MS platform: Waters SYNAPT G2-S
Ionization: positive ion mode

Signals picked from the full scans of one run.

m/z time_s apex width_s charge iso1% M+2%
172.075 180 1.0e4 4 - - -
200.128 181 1.2e4 3 1 11 -
240.121 181 9.0e3 3 1 13 -
416.263 182 2.1e4 4 1 20 -
436.159 184 8.4e4 4 1 20 3
243.101 184 6.2e4 4 1 13 -
441.114 184 2.9e4 4 1 21 -
383.111 184 1.6e4 4 - - -
131.049 185 2.7e5 4 1 8 1
103.054 185 1.3e5 4 1 7 -
228.063 185 3.0e4 4 1 12 -
206.081 185 2.1e4 4 1 12 -
654.174 185 1.8e4 4 1 33 -
118.065 185 1.0e4 4 - - -
411.154 185 9.1e3 4 - - -
449.101 186 1.4e4 5 1 21 -
297.144 188 1.2e5 4 1 14 1
255.134 188 1.5e4 4 - - -
192.102 188 1.4e4 4 - - -
319.126 188 1.2e4 4 - - -
237.123 188 8.6e3 4 - - -
243.101 190 1.1e5 4 1 13 1
383.112 190 8.6e4 4 1 18 3
436.159 190 8.2e4 4 1 19 3
441.114 190 3.0e4 5 1 19 5
419.133 190 2.4e4 5 1 23 4
308.104 190 2.2e4 5 - - -
123.044 190 1.9e4 5 1 8 -
107.049 190 1.2e4 5 1 7 -
309.110 190 1.1e4 5 - - -
267.101 190 1.1e4 4 1 16 -
457.086 190 1.0e4 5 1 19 9
365.101 190 9.2e3 4 1 21 -
372.237 191 2.2e4 4 1 19 4
238.144 193 1.5e4 5 - - -
156.065 193 1.3e4 5 - - -
278.136 193 1.2e4 5 1 14 -
163.112 193 8.7e3 5 1 12 -
239.139 201 3.2e4 4 1 13 -
134.096 201 1.7e4 4 1 8 -
197.128 201 9.5e3 4 1 10 -
216.138 208 6.4e4 4 1 13 -
201.115 208 1.2e4 4 - - -
150.091 209 2.5e4 5 1 9 -
245.095 212 6.3e4 5 1 10 -
175.148 214 2.3e4 6 1 15 -
409.183 214 1.8e4 6 1 21 5
255.065 219 4.2e4 20 1 14 2
281.149 222 1.4e4 4 1 17 -
270.170 224 1.6e5 4 1 12 1
252.159 224 1.1e5 4 - - -
292.152 224 3.5e4 4 1 13 -
177.127 224 2.7e4 4 1 12 -
135.117 224 1.1e4 4 1 11 -
153.127 224 8.5e3 4 1 12 -
299.055 225 1.3e4 6 1 16 -
234.149 226 2.7e4 5 1 14 -
195.138 241 2.1e4 5 1 13 -
397.183 241 2.0e4 5 1 18 3
231.076 249 8.7e3 4 1 13 4
275.091 264 1.2e4 4 1 16 -
299.055 265 1.6e4 4 1 15 3
255.065 268 1.6e5 4 1 13 -
412.142 269 8.5e3 6 1 19 6
257.081 270 1.2e4 5 1 14 -
445.112 281 1.7e4 5 1 24 4
269.081 281 8.7e3 5 1 16 -
374.253 288 2.1e4 5 1 18 3
225.110 308 9.4e3 7 1 12 -
285.076 315 1.9e4 5 1 15 -
251.162 320 6.7e4 4 1 13 -
259.096 326 7.3e4 3 1 13 -
435.128 326 1.9e4 3 - - -
149.060 326 1.4e4 6 - - -
489.102 327 4.6e4 4 1 20 -
313.071 327 2.4e4 4 1 16 -
298.201 327 2.1e4 4 1 18 -
705.381 330 5.9e4 6 1 32 7
374.253 330 3.6e4 4 1 20 -
323.058 332 1.5e4 9 1 16 -
244.154 343 1.7e4 4 1 15 -
285.075 345 1.0e4 4 - - -
398.253 346 1.8e4 3 1 22 -
344.152 346 8.9e3 5 1 14 -
271.060 347 1.0e4 7 1 15 -
1118.254 349 2.4e4 5 - - -
1188.207 349 2.2e4 4 - - -
1118.431 349 2.2e4 5 - - -
1188.020 349 2.1e4 3 - - -
1188.145 349 2.1e4 4 - - -
1118.490 349 2.0e4 4 - - -
1056.185 349 1.9e4 4 - - -
1056.296 349 1.7e4 4 - - -
1187.959 349 1.6e4 3 - - -
1097.724 350 1.4e5 5 1 5 8
1097.665 350 1.3e5 5 - - -
1097.783 350 1.2e5 5 - - -
1166.269 350 1.2e5 5 - - -
1166.332 350 1.2e5 4 - - -
1036.795 350 1.1e5 5 - - -
1097.606 350 1.1e5 5 1 6 7
1166.206 350 1.1e5 4 - - -
1166.144 350 1.1e5 4 - - -
1097.842 350 1.1e5 5 - - -
1036.739 350 1.1e5 5 - - -
1166.394 350 1.1e5 5 - - -
1036.684 350 1.0e5 5 - - -
1097.548 350 1.0e5 5 - - -
1036.906 350 1.0e5 5 - - -
1097.901 350 9.4e4 5 - - -
1166.081 350 8.8e4 4 - - -
1036.628 350 8.5e4 5 1 7 12
1036.962 350 7.9e4 5 - - -
1097.960 350 7.6e4 5 - - -
1097.489 350 7.4e4 5 - - -
982.279 350 7.3e4 5 - - -
982.332 350 7.0e4 5 - - -
982.227 350 6.7e4 5 - - -
1166.019 350 6.5e4 5 2 100 -
982.173 350 6.3e4 5 - - -
982.385 350 6.1e4 5 - - -
1098.018 350 5.5e4 5 - - -
1166.583 350 5.4e4 5 1 9 22
1037.073 350 5.1e4 5 - - -
982.438 350 5.1e4 5 - - -
1097.430 350 4.9e4 5 - - -
982.121 350 4.8e4 5 - - -
1165.955 350 4.7e4 4 2 187 -
982.490 350 4.3e4 5 - - -
1166.644 350 4.3e4 5 1 13 -
1036.516 350 4.2e4 5 3 245 -
933.215 350 3.9e4 4 - - -
1037.128 350 3.9e4 5 - - -
1098.078 350 3.9e4 5 - - -
982.068 350 3.7e4 4 - - -
933.165 350 3.3e4 5 - - -
982.543 350 3.2e4 5 - - -
933.115 350 3.2e4 5 - - -
1097.369 350 3.0e4 5 1 29 15
933.315 350 3.0e4 4 - - -
933.264 350 2.9e4 5 - - -
1166.708 350 2.9e4 5 - - -
1165.893 350 2.8e4 5 - - -
982.595 350 2.7e4 7 - - -
933.365 350 2.7e4 5 - - -
1036.460 350 2.7e4 5 - - -
933.064 350 2.6e4 5 - - -
1118.373 350 2.2e4 5 - - -
1188.082 350 2.0e4 5 - - -
1188.335 350 1.9e4 5 - - -
933.013 350 1.9e4 5 - - -
1097.310 350 1.8e4 6 1 55 -
981.961 350 1.8e4 6 - - -
1056.242 350 1.8e4 4 - - -
1188.272 350 1.8e4 4 - - -
1037.239 350 1.7e4 9 - - -
1166.767 350 1.6e4 12 - - -
1036.404 350 1.5e4 5 - - -
1099.956 350 1.4e4 8 - - -
932.966 350 1.4e4 4 2 124 -
1165.830 350 1.4e4 6 - - -
1118.549 350 1.3e4 4 - - -
1038.903 350 1.3e4 8 - - -
982.702 350 1.3e4 8 - - -
1099.838 350 1.2e4 9 - - -
888.873 350 1.2e4 4 - - -
1098.255 350 1.2e4 6 1 52 -
888.776 350 1.2e4 5 - - -
888.823 350 1.2e4 4 - - -
1168.519 350 1.2e4 9 - - -
1172.580 350 1.1e4 5 - - -
1103.548 350 1.1e4 9 - - -
888.682 350 1.0e4 4 - - -
1103.664 350 1.0e4 9 - - -
1037.349 350 9.9e3 10 - - -
982.752 350 9.6e3 10 - - -
1168.458 350 9.5e3 8 - - -
984.174 350 9.3e3 5 - - -
888.966 350 8.8e3 4 - - -
1100.018 351 1.4e4 6 - - -
1099.900 351 1.4e4 6 - - -
1099.782 351 1.1e4 8 - - -
984.331 351 9.7e3 8 - - -
1101.430 352 1.0e5 8 - - -
1101.489 352 1.0e5 8 1 5 10
1101.370 352 1.0e5 8 - - -
1170.206 352 9.6e4 8 - - -
1040.295 352 9.6e4 8 - - -
1170.269 352 9.5e4 9 - - -
1040.239 352 9.3e4 7 - - -
1170.144 352 9.0e4 8 - - -
1101.312 352 9.0e4 8 - - -
1101.252 352 7.5e4 8 1 10 -
985.595 352 7.3e4 8 - - -
985.542 352 7.1e4 8 - - -
985.489 352 6.5e4 7 - - -
985.700 352 5.8e4 8 - - -
985.752 352 5.6e4 9 - - -
1101.194 352 5.5e4 8 - - -
985.437 352 5.4e4 7 - - -
1101.135 352 4.0e4 8 - - -
985.384 352 4.0e4 7 - - -
1169.893 352 3.9e4 8 2 212 -
1040.016 352 3.9e4 8 3 243 -
936.364 352 3.8e4 8 - - -
936.465 352 3.4e4 8 - - -
936.415 352 3.3e4 8 - - -
985.331 352 2.9e4 8 - - -
1100.251 352 2.9e4 9 - - -
985.279 352 2.4e4 7 1 38 -
1100.194 352 2.0e4 9 - - -
984.539 352 1.9e4 8 - - -
1100.135 352 1.7e4 8 - - -
1100.075 352 1.6e4 6 - - -
891.823 352 1.6e4 4 - - -
891.776 352 1.5e4 7 - - -
1038.793 352 1.2e4 8 3 167 -
891.682 352 1.0e4 6 3 98 -
936.064 352 1.0e4 7 - - -
1121.903 352 8.8e3 10 - - -
1101.547 353 9.7e4 9 - - -
1170.331 353 8.9e4 9 - - -
1100.545 353 8.7e4 8 - - -
1039.459 353 7.5e4 7 - - -
1100.487 353 7.3e4 8 - - -
1100.663 353 7.2e4 9 - - -
1169.203 353 7.0e4 9 - - -
985.647 353 7.0e4 8 - - -
1100.427 353 6.9e4 8 - - -
1169.142 353 6.0e4 9 - - -
1039.348 353 5.6e4 8 - - -
1100.368 353 5.4e4 9 - - -
985.805 353 5.3e4 9 - - -
984.804 353 5.1e4 8 - - -
984.961 353 4.6e4 7 1 69 -
1100.840 353 4.6e4 7 1 108 -
1169.079 353 4.6e4 9 2 91 -
984.856 353 4.5e4 8 1 91 -
984.751 353 4.4e4 9 - - -
984.909 353 4.4e4 8 1 90 -
1039.293 353 4.4e4 10 3 138 -
984.698 353 4.3e4 8 - - -
1100.310 353 4.2e4 9 - - -
1039.736 353 4.0e4 8 3 145 -
936.314 353 3.6e4 8 - - -
1039.238 353 3.5e4 9 3 182 -
1169.016 353 3.5e4 9 2 159 -
1039.792 353 3.4e4 8 3 211 -
985.014 353 3.4e4 7 1 78 -
1101.076 353 3.3e4 8 1 53 -
984.645 353 3.1e4 8 - - -
1169.831 353 2.8e4 9 1 89 -
1101.017 353 2.8e4 9 1 88 -
936.565 353 2.8e4 8 - - -
935.711 353 2.7e4 7 2 98 -
1168.953 353 2.6e4 9 - - -
1039.183 353 2.5e4 10 3 281 -
935.613 353 2.5e4 7 - - -
984.594 353 2.5e4 8 - - -
935.662 353 2.4e4 7 2 95 -
935.562 353 2.3e4 8 - - -
935.512 353 2.0e4 8 - - -
935.815 353 1.7e4 8 1 67 -
985.173 353 1.7e4 8 1 64 -
1168.891 353 1.7e4 10 - - -
984.489 353 1.7e4 8 - - -
935.463 353 1.4e4 9 2 63 -
935.413 353 1.2e4 8 2 92 -
891.155 353 1.2e4 7 1 66 -
935.364 353 1.1e4 7 2 136 -
984.435 353 1.1e4 8 - - -
892.060 353 1.1e4 7 - - -
1038.678 353 1.0e4 8 3 143 -
891.251 353 8.6e3 7 - - -
891.058 353 8.5e3 6 - - -
1101.606 354 9.8e4 9 - - -
1100.604 354 8.0e4 8 - - -
1101.665 354 8.0e4 9 - - -
1169.329 354 7.0e4 8 - - -
1169.266 354 6.8e4 9 - - -
1169.392 354 6.5e4 7 - - -
1040.572 354 6.4e4 9 - - -
1100.722 354 6.3e4 7 - - -
1100.780 354 6.2e4 7 1 105 -
1039.404 354 6.1e4 8 - - -
1169.455 354 5.9e4 9 2 86 -
1039.682 354 4.3e4 9 2 193 -
1101.900 354 4.2e4 8 - - -
1100.898 354 3.7e4 8 - - -
1101.959 354 3.3e4 7 - - -
1169.642 354 3.1e4 8 - - -
1100.958 354 2.9e4 9 - - -
1169.704 354 2.9e4 9 - - -
985.067 354 2.5e4 8 1 68 -
936.615 354 2.4e4 9 - - -
1169.767 354 2.3e4 9 - - -
985.119 354 2.2e4 6 1 68 -
935.763 354 1.9e4 7 2 167 -
985.224 354 1.6e4 9 1 41 -
1101.724 355 7.6e4 9 - - -
1170.518 355 6.9e4 9 1 7 -
1170.581 355 5.9e4 8 - - -
1040.628 355 5.3e4 8 - - -
1170.644 355 5.1e4 8 - - -
1170.705 355 4.1e4 7 - - -
1040.739 355 3.7e4 8 - - -
1170.768 355 3.2e4 9 - - -
1040.905 355 1.8e4 8 - - -
1102.134 355 1.4e4 8 - - -
936.714 355 1.4e4 8 - - -
1040.960 355 1.2e4 7 - - -
1102.195 355 1.1e4 7 - - -
1171.015 355 9.2e3 7 - - -
1166.890 357 9.6e3 11 - - -
1107.311 357 8.6e3 9 - - -
1181.585 361 1.7e4 8 - - -
1181.712 361 1.7e4 8 - - -
1112.260 361 1.6e4 8 - - -
1181.650 361 1.6e4 7 - - -
1112.377 361 1.4e4 6 - - -
1112.436 361 1.4e4 7 - - -
1112.198 361 1.3e4 7 - - -
1112.142 361 1.1e4 8 - - -
1112.552 361 1.0e4 7 - - -
1181.522 361 8.4e3 6 - - -
1112.612 362 9.2e3 7 - - -
237.148 363 3.3e4 5 - - -
1050.466 363 9.1e3 8 - - -
1112.313 364 6.7e4 4 - - -
1181.843 364 6.2e4 4 - - -
1037.073 364 4.9e4 5 - - -
1181.772 364 4.8e4 4 - - -
1100.428 364 4.3e4 4 - - -
1050.519 364 3.7e4 4 - - -
1182.028 364 3.2e4 4 - - -
1180.790 364 3.2e4 7 - - -
1112.017 364 3.1e4 4 - - -
1166.637 364 3.1e4 4 - - -
1112.088 364 3.0e4 5 - - -
1112.491 364 2.9e4 7 - - -
1100.835 364 2.8e4 5 - - -
1050.688 364 2.7e4 6 - - -
1050.573 364 2.6e4 4 - - -
1186.521 364 2.5e4 7 - - -
1112.725 364 2.4e4 4 - - -
1166.515 364 2.4e4 4 - - -
1036.919 364 2.3e4 5 - - -
1182.094 364 2.3e4 4 - - -
1169.036 364 2.0e4 10 - - -
1112.791 364 1.9e4 4 - - -
1181.464 364 1.9e4 4 2 71 -
1039.676 364 1.8e4 4 - - -
1111.901 364 1.8e4 4 - - -
1122.202 364 1.7e4 7 - - -
1050.298 364 1.6e4 4 3 171 -
1177.761 364 1.5e4 8 - - -
1109.135 364 1.3e4 7 - - -
1182.527 364 1.3e4 4 - - -
1122.378 364 1.3e4 7 - - -
1118.316 364 1.1e4 5 - - -
1121.201 364 1.1e4 8 - - -
1192.649 364 1.1e4 6 - - -
1181.261 364 1.1e4 4 - - -
995.118 364 1.1e4 5 3 159 -
1176.703 364 1.0e4 6 - - -
1122.721 364 8.7e3 4 - - -
933.159 367 9.2e3 9 - - -
1101.484 370 2.8e4 5 - - -
1100.481 370 2.4e4 7 - - -
1100.665 370 2.3e4 5 - - -
1112.491 370 1.7e4 5 - - -
1101.899 370 1.7e4 6 - - -
1101.721 370 1.3e4 5 - - -
1050.569 370 1.1e4 6 - - -
985.492 371 1.8e4 5 - - -
1040.126 374 2.7e4 5 - - -
1040.407 374 1.5e4 5 - - -
1039.403 374 1.1e4 5 - - -
218.154 376 4.6e4 3 1 13 -
1112.138 376 2.1e4 5 - - -
1101.479 376 2.1e4 4 - - -
1098.015 376 1.8e4 5 - - -
1101.604 376 1.5e4 5 - - -
1100.202 376 1.3e4 8 - - -
1101.726 376 1.1e4 4 - - -
1097.833 376 1.0e4 4 - - -
935.561 377 1.9e4 5 - - -
1170.441 378 2.0e4 7 - - -
1170.261 378 1.9e4 4 - - -
1169.319 378 1.8e4 4 - - -
1166.271 378 9.3e3 4 - - -
1039.785 383 1.7e4 6 - - -
1039.231 383 9.0e3 8 1 92 -
402.284 384 1.0e4 4 - - -
1097.909 385 2.1e4 8 - - -
984.802 385 1.9e4 6 - - -
1101.363 385 1.8e4 4 - - -
1101.421 385 1.8e4 6 - - -
1100.482 385 1.2e4 6 - - -
1097.679 385 9.0e3 10 - - -
